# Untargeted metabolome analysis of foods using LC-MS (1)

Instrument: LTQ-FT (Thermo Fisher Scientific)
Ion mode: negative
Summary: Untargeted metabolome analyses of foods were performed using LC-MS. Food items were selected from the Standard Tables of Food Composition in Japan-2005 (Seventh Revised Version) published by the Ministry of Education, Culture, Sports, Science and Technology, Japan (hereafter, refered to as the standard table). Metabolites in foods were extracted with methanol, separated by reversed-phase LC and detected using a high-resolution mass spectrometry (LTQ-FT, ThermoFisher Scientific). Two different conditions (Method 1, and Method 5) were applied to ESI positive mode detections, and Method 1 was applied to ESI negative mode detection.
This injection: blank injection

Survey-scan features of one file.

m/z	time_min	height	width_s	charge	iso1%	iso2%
613.768	58.04	5.4e2	10	-	-	-
424.932	58.15	1.0e3	46	-	-	-
394.578	58.15	9.6e2	50	-	-	-
613.804	58.21	2.0e3	20	-	-	-
230.986	58.21	1.5e3	20	-	-	-
552.433	58.21	1.3e3	56	-	-	-
502.209	58.21	7.5e2	66	-	-	-
920.700	58.21	7.3e2	30	-	-	-
261.153	58.32	1.1e3	60	-	-	-
394.587	58.32	1.0e3	50	-	-	-
460.352	58.32	8.3e2	57	-	-	-
502.201	58.32	6.7e2	57	-	-	-
299.026	58.38	1.2e3	20	-	-	-
424.959	58.38	1.0e3	40	-	-	-
394.605	58.38	9.5e2	23	-	-	-
460.371	58.38	7.0e2	33	-	-	-
305.179	58.49	7.8e2	30	-	-	-
920.735	58.49	7.8e2	36	-	-	-
230.986	58.55	1.8e3	46	-	-	-
394.599	58.55	1.3e3	30	-	-	-
424.952	58.55	1.2e3	13	-	-	-
460.363	58.55	8.7e2	46	-	-	-
613.832	58.60	1.8e3	29	-	-	-
552.452	58.60	1.1e3	29	-	-	-
502.227	58.60	7.1e2	19	-	-	-
460.378	58.60	6.9e2	26	-	-	-
690.567	58.65	1.6e3	29	-	-	-
394.610	58.65	9.9e2	26	-	-	-
424.962	58.65	8.7e2	23	-	-	-
424.970	58.65	7.4e2	23	-	-	-
305.179	58.70	1.7e3	26	-	-	-
613.824	58.76	1.9e3	13	-	-	-
789.200	58.76	1.4e3	29	-	-	-
552.444	58.76	1.3e3	33	-	-	-
502.233	58.76	5.4e2	86	-	-	-
481.136	58.81	1.2e3	723	-	-	-
483.075	58.81	8.9e2	605	-	-	-
1343.898	58.81	8.7e2	29	-	-	-
613.812	58.87	1.9e3	20	-	-	-
552.428	58.87	1.2e3	13	-	-	-
552.391	58.92	1.3e3	17	-	-	-
371.226	58.92	6.5e2	43	-	-	-
789.177	58.97	1.4e3	37	-	-	-
552.434	58.97	1.0e3	33	-	-	-
1104.832	58.97	8.1e2	27	-	-	-
920.700	58.97	7.8e2	27	-	-	-
424.928	59.03	8.1e2	13	-	-	-
920.665	59.03	7.1e2	24	-	-	-
1104.792	59.03	5.9e2	34	-	-	-
690.516	59.09	1.9e3	24	-	-	-
613.794	59.09	1.9e3	24	-	-	-
552.417	59.09	1.2e3	28	-	-	-
789.160	59.09	1.2e3	14	-	-	-
394.584	59.09	9.7e2	14	-	-	-
421.226	59.09	6.8e2	101	-	-	-
467.232	59.09	6.2e2	77	-	-	-
424.939	59.15	1.0e3	17	-	-	-
502.199	59.15	6.0e2	24	-	-	-
377.218	59.15	5.4e2	129	-	-	-
613.785	59.21	1.7e3	27	-	-	-
789.149	59.21	1.3e3	24	-	-	-
424.932	59.21	8.8e2	17	-	-	-
371.226	59.21	6.4e2	48	-	-	-
303.163	59.38	1.3e3	35	-	-	-
406.902	59.38	8.5e2	134	-	-	-
375.202	59.38	5.9e2	21	-	-	-
613.814	59.55	1.6e3	31	-	-	-
920.709	59.67	9.2e2	28	-	-	-
1104.843	59.67	7.0e2	28	-	-	-
311.168	59.67	6.3e2	108	-	-	-
613.841	59.78	1.7e3	27	-	-	-
483.724	59.78	8.2e2	1102	-	-	-
424.960	59.83	7.9e2	17	-	-	-
502.223	59.83	5.2e2	34	-	-	-
552.441	59.89	9.9e2	51	-	-	-
690.547	59.95	1.9e3	24	-	-	-
789.195	59.95	1.5e3	24	-	-	-
552.433	59.95	1.4e3	27	-	-	-
394.601	59.95	1.1e3	51	-	-	-
424.954	59.95	1.1e3	20	-	-	-
460.366	59.95	8.7e2	24	-	-	-
394.588	60.00	1.1e3	34	-	-	-
424.946	60.00	1.0e3	17	-	-	-
460.356	60.00	6.2e2	76	-	-	-
613.784	60.12	1.2e3	28	-	-	-
789.152	60.12	1.0e3	28	-	-	-
289.184	60.12	8.0e2	128	-	-	-
424.931	60.12	7.2e2	24	-	-	-
394.579	60.12	7.1e2	14	-	-	-
460.340	60.12	5.2e2	17	-	-	-
406.902	60.17	1.0e3	190	-	-	-
424.937	60.17	7.8e2	69	-	-	-
371.226	60.29	6.9e2	38	-	-	-
690.513	60.35	1.9e3	31	-	-	-
613.793	60.35	1.7e3	10	-	-	-
552.415	60.35	1.3e3	31	-	-	-
424.940	60.35	1.1e3	38	-	-	-
920.685	60.35	7.3e2	45	-	-	-
339.200	60.35	5.3e2	134	-	-	-
261.153	60.41	1.7e3	103	-	-	-
